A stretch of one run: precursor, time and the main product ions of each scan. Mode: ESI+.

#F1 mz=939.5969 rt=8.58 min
146.9744[4]
165.1716[2]
184.0716[5]
202.0687[3]
305.9716[3]
305.9913[5]
621.4887[3]
623.4999[8]
624.4982[3]
745.4510[2]
746.4816[2]
804.5403[3]
937.5814[9]
939.5953[100]

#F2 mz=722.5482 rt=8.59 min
184.0743[100]
185.0711[6]
186.0748[3]
719.5417[3]
722.5546[66]

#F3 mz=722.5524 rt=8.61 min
184.0723[100]
185.0761[8]
722.5526[51]

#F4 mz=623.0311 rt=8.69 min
269.9384[9]
289.9422[9]
331.9462[22]
373.9629[10]
393.9720[31]
413.9723[13]
415.9695[20]
455.9834[23]
475.9917[28]
477.9940[31]
540.0058[100]
541.0019[15]
558.0146[40]
623.0278[70]

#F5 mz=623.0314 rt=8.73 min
289.9438[13]
331.9515[15]
393.9638[34]
413.9713[13]
415.9698[14]
455.9615[10]
455.9967[21]
475.9961[23]
477.9500[18]
477.9930[33]
540.0023[100]
541.0094[12]
558.0172[33]
623.0328[93]

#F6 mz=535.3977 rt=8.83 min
127.1083[42]
134.9960[43]
145.1287[40]
264.9680[44]
281.3028[62]
282.2622[61]
284.3148[54]
296.2919[50]
296.3199[51]
310.3249[44]
318.7800[65]
391.2759[77]
392.2834[49]
535.3960[100]

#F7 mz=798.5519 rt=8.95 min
146.9815[8]
184.0731[100]
185.0804[8]
203.1820[5]
611.4781[4]
613.5029[4]
615.4996[12]
616.4981[7]
655.5135[8]
655.5602[18]
656.5736[15]
739.4584[4]
739.4927[6]
796.5184[5]

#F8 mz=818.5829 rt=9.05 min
120.9682[8]
124.0840[7]
164.0078[11]
184.0731[100]
185.0808[7]
216.9321[5]
461.1975[7]
637.4841[6]
638.6082[6]
677.5454[10]
678.5508[8]
757.4863[7]
758.4763[6]
818.5833[8]

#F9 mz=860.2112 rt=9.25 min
184.0655[4]
856.2148[50]
857.0129[6]
857.2083[100]
857.6216[4]
858.0488[8]
858.2087[73]
860.2042[17]

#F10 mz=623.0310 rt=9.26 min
373.9627[13]
393.9528[12]
413.9726[13]
414.9733[10]
415.9413[11]
415.9766[14]
455.9930[28]
457.9953[10]
475.9832[31]
477.9912[30]
540.0093[100]
540.9977[17]
558.0146[37]
623.0343[76]

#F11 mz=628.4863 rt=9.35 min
158.9653[3]
208.8504[3]
560.3270[3]
560.3868[3]
560.4929[100]
561.3912[3]
561.4573[16]
561.5074[26]
562.5021[9]

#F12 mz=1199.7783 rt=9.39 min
219.1740[3]
548.7563[2]
729.2592[2]
1197.7697[5]
1199.7834[100]

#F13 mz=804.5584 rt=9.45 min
146.9793[19]
184.0741[100]
185.0749[7]
216.9186[5]
226.9554[10]
243.9345[5]
283.2870[5]
313.2728[5]
599.7677[5]
621.4763[15]
622.4746[9]
623.4692[5]
623.5029[11]
745.4523[5]

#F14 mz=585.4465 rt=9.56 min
134.9996[7]
158.9677[6]
218.0563[5]
222.1118[5]
226.9211[7]
244.9693[5]
501.4103[5]
529.3893[6]
530.3818[6]
585.4490[100]

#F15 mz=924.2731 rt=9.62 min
167.0541[16]
223.0646[21]
225.0410[15]
285.0114[23]
299.0604[50]
300.0587[27]
355.0698[100]
357.0691[35]
359.0258[65]
360.0313[16]
371.1064[29]
373.0733[23]
429.0905[36]
445.1205[17]

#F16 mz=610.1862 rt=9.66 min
167.0556[61]
200.9525[23]
239.0949[90]
281.0500[17]
285.0109[75]
286.0070[28]
299.0641[69]
303.0182[37]
344.9745[22]
355.0696[100]
356.0705[40]
373.0808[26]
418.9966[27]
421.0004[20]

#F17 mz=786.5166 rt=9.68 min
115.0965[6]
120.9702[7]
146.9842[7]
164.0108[22]
164.9990[6]
184.0746[100]
185.0789[10]
186.0814[6]
264.2664[6]
623.4888[7]
645.4891[26]
646.4800[14]
665.4653[7]
743.4451[12]

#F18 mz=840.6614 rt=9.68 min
184.0759[11]
185.0765[6]
216.9289[5]
218.9176[7]
226.9476[17]
270.9746[6]
294.9383[5]
362.9282[8]
430.9050[7]
550.0480[6]
587.4105[5]
639.4916[10]
682.6255[6]
840.6595[100]

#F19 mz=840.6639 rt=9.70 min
158.9630[4]
184.0752[9]
216.9285[4]
226.9487[21]
299.9144[4]
311.0227[4]
312.8832[4]
586.2971[4]
639.4788[4]
664.6140[4]
682.8326[3]
774.6414[3]
840.6532[100]

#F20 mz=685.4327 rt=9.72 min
685.4335[100]

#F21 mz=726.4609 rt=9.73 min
685.4337[100]
686.4368[44]
687.4404[10]

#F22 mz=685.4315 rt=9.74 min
685.4320[100]

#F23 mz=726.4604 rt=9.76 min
685.4316[100]
686.4354[45]
687.4393[11]

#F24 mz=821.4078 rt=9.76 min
282.2758[9]
638.6084[8]
639.6083[4]
685.2333[4]
685.4374[100]
686.2863[4]
686.3467[6]
686.4341[45]
687.3500[4]
687.4363[14]
726.4610[4]

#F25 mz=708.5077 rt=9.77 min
439.1658[10]
439.2007[12]
439.2195[14]
495.2619[100]
496.2657[21]
497.2855[8]
551.2740[20]
551.3233[74]
552.3351[18]
607.3867[53]
608.3888[21]
639.4968[13]
663.4463[29]
664.4495[19]

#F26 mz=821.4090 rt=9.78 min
158.1099[4]
158.9675[5]
184.0729[6]
282.2774[21]
300.2861[5]
620.5736[4]
639.6146[6]
656.6140[4]
657.6127[5]
685.4329[100]
686.2906[4]
686.3300[5]
686.4348[48]
687.4319[10]

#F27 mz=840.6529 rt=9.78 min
135.0058[4]
158.9641[4]
173.0802[3]
175.0280[4]
175.1323[3]
175.9423[3]
181.9992[3]
184.0735[3]
226.9483[9]
660.5941[3]
685.4279[4]
686.4226[4]
837.6759[4]
840.6511[100]

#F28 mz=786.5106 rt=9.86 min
107.9671[9]
124.0621[8]
124.0845[20]
146.0060[8]
163.9899[7]
164.0090[17]
184.0731[100]
226.9533[14]
433.2310[8]
623.4919[8]
645.4846[21]
646.4792[10]
649.5063[9]
743.4171[10]

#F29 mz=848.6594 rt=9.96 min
146.9866[9]
172.9803[5]
174.9526[6]
175.0399[6]
226.9511[8]
544.2670[7]
641.5131[6]
654.5165[6]
848.6635[100]

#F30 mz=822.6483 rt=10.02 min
95.0724[3]
158.9710[6]
184.0753[3]
216.9290[6]
218.9231[3]
226.9545[8]
264.2439[6]
264.2669[5]
265.2769[3]
685.3541[3]
685.4367[9]
762.5283[3]
763.5224[3]
822.6451[100]

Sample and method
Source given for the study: animalia
Mass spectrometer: maXis
Preparation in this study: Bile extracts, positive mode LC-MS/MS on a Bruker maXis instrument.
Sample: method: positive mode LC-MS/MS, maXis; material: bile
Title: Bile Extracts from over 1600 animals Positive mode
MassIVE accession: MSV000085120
